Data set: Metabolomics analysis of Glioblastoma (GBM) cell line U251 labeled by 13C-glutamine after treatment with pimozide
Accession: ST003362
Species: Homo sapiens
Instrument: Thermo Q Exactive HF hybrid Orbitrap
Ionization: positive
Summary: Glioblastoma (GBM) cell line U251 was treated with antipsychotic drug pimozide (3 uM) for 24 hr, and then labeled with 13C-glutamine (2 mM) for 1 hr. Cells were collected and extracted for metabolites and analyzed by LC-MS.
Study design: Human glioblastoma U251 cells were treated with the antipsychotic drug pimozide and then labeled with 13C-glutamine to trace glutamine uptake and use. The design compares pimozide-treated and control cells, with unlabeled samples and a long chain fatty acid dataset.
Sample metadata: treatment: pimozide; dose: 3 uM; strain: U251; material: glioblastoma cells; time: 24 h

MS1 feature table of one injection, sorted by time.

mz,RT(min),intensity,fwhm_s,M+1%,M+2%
623.190,6.27,4.8e5,12,-,-
237.087,6.27,4.6e5,4,-,-
310.590,6.27,4.3e5,6,-,-
640.156,6.27,2.5e5,13,23,-
312.600,6.27,2.2e5,5,-,-
206.048,6.27,2.2e5,8,-,-
130.065,6.27,1.6e5,3,-,-
307.584,6.28,6.3e5,6,-,-
172.144,6.28,2.3e5,2,-,-
148.096,6.28,2.1e5,10,-,-
83.060,6.28,1.9e5,12,-,-
309.090,6.29,1.6e5,5,-,-
332.561,6.29,1.8e5,11,-,-
308.587,6.29,1.7e5,5,-,-
269.976,6.30,1.6e5,5,-,-
311.095,6.30,1.5e5,5,-,-
223.107,6.30,2.3e5,3,13,-
134.117,6.32,4.7e5,3,-,-
614.159,6.32,2.4e5,10,-,-
613.157,6.33,9.7e5,11,-,-
212.139,6.33,1.5e5,2,-,-
150.077,6.33,5.1e5,2,-,-
148.060,6.33,2.2e5,3,-,-
189.123,6.34,2.1e5,3,-,-
134.060,6.34,8.1e5,2,-,-
146.092,6.34,3.5e5,3,-,-
619.176,6.34,3.2e5,11,62,-
124.075,6.34,2.9e5,4,-,-
85.028,6.34,1.7e5,4,-,-
154.691,6.34,1.6e5,1,-,-
180.086,6.34,5.7e5,3,-,-
198.097,6.34,4.9e5,2,-,-
102.091,6.35,3.2e5,7,-,-
246.144,6.35,4.3e5,2,-,-
99.044,6.35,2.6e5,5,-,-
176.037,6.35,2.3e5,10,-,-
131.081,6.36,1.1e6,4,-,-
203.052,6.36,1.9e5,3,-,-
298.149,6.36,1.7e5,1,-,-
186.112,6.36,1.7e5,2,-,-
